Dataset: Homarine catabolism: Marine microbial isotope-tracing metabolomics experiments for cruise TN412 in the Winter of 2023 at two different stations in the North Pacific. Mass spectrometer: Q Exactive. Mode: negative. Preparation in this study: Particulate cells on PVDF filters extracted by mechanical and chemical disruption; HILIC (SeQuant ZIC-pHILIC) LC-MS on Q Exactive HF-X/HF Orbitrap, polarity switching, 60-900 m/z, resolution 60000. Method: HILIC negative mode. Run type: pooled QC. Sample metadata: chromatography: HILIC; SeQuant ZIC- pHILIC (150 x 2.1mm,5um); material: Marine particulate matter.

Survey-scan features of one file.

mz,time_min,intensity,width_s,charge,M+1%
189.078,4.64,1.8e5,13,-,-
121.040,4.64,1.7e5,12,-,-
149.046,4.64,1.7e5,15,-,-
135.067,4.64,1.7e5,20,-,-
162.078,4.64,1.6e5,18,-,-
172.062,4.64,1.5e5,18,-,-
89.013,4.64,1.5e5,13,-,-
134.071,4.64,1.5e5,15,-,-
146.035,4.64,1.3e5,7,-,-
216.089,4.64,1.2e5,6,-,-
191.093,4.64,1.1e5,4,-,-
135.030,4.64,1.0e5,6,-,-
117.020,4.64,8.3e4,7,-,-
201.078,4.64,8.0e4,11,-,-
61.036,4.64,7.7e4,108,-,-
143.035,4.64,7.3e4,15,-,-
123.019,4.64,6.9e4,16,-,-
228.089,4.64,6.8e4,18,-,-
199.073,4.64,6.3e4,19,-,-
201.089,4.64,6.2e4,4,-,-
147.030,4.64,5.7e4,20,-,-
166.062,4.64,5.1e4,6,-,-
150.030,4.64,5.1e4,17,-,-
85.040,4.64,4.8e4,6,-,-
237.089,4.64,4.8e4,8,-,-
176.082,4.64,4.4e4,20,-,-
131.044,4.64,4.4e4,10,-,-
179.057,4.64,4.3e4,7,-,-
135.055,4.66,1.0e5,11,-,-
149.082,4.66,4.5e4,13,-,-
122.024,4.69,1.3e5,40,-,-
568.813,4.70,6.0e4,13,-,-
356.885,4.70,5.0e4,12,-,-
462.850,4.70,4.6e4,5,-,-
155.001,4.72,8.9e4,19,-,-
409.867,4.72,6.3e4,23,-,-
389.871,4.72,5.4e4,59,-,-
76.969,4.73,3.1e5,117,-,-
74.993,4.73,1.8e5,47,-,-
87.008,4.75,1.1e5,31,-,-
61.002,4.75,1.1e5,3,-,-
559.815,4.78,6.7e4,26,-,-
214.081,4.80,1.6e5,80,-,-
230.105,4.81,4.5e4,9,-,-
632.793,4.83,6.2e4,23,-,-
146.024,4.84,4.2e4,12,-,-
61.017,4.86,2.6e5,4,-,-
213.074,4.86,1.8e5,8,-,-
61.027,4.86,7.4e4,64,-,-
135.970,4.86,6.3e4,17,-,-
239.140,4.87,5.7e4,73,-,-
311.169,4.89,4.4e4,14,-,-
115.075,4.94,1.6e5,51,-,-
103.039,4.94,1.1e5,33,-,-
148.112,4.97,4.7e4,40,-,-
146.046,4.98,6.7e4,16,-,-
120.019,4.98,6.4e4,6,-,-
89.023,4.98,5.3e4,25,-,-
143.035,4.98,4.7e4,16,-,-
134.071,5.00,1.2e5,7,-,-
212.016,5.01,4.4e4,7,-,-
272.922,5.04,5.2e4,35,-,-
337.906,5.04,4.4e4,35,-,-
122.035,5.06,2.0e5,4,-,-
85.040,5.06,5.9e4,11,-,-
61.004,5.06,5.7e4,16,-,-
119.035,5.06,5.2e4,18,-,-
230.105,5.06,5.1e4,32,-,-
109.941,5.06,4.3e4,9,-,-
61.017,5.07,3.2e5,5,-,-
288.072,5.07,4.7e4,16,-,-
211.912,5.09,6.0e4,18,-,-
237.089,5.09,5.5e4,8,-,-
169.051,5.09,5.2e4,29,-,-
131.035,5.10,4.1e5,16,-,-
157.051,5.10,3.6e5,18,-,-
159.067,5.10,3.0e5,15,-,-
90.009,5.10,2.7e5,10,-,-
146.071,5.10,2.3e5,18,-,-
116.024,5.10,1.8e5,14,-,-
135.055,5.10,1.2e5,19,-,-
115.039,5.10,1.2e5,39,-,-
108.039,5.10,1.0e5,10,-,-
164.082,5.10,9.7e4,42,-,-
107.037,5.10,9.2e4,45,-,-
117.020,5.10,8.4e4,13,-,-
115.029,5.10,8.0e4,8,-,-
203.093,5.10,7.7e4,25,-,-
559.815,5.10,6.3e4,16,-,-
117.045,5.10,6.2e4,28,-,-
155.036,5.10,6.0e4,10,-,-
196.062,5.10,5.8e4,42,-,-
166.062,5.10,5.6e4,6,-,-
266.090,5.10,5.6e4,25,-,-
193.073,5.10,5.3e4,8,-,-
178.062,5.10,4.5e4,16,-,-
173.046,5.12,9.8e4,16,-,-
174.067,5.12,7.5e4,17,-,-
149.054,5.12,5.0e4,11,-,-
112.051,5.12,4.3e4,15,-,-
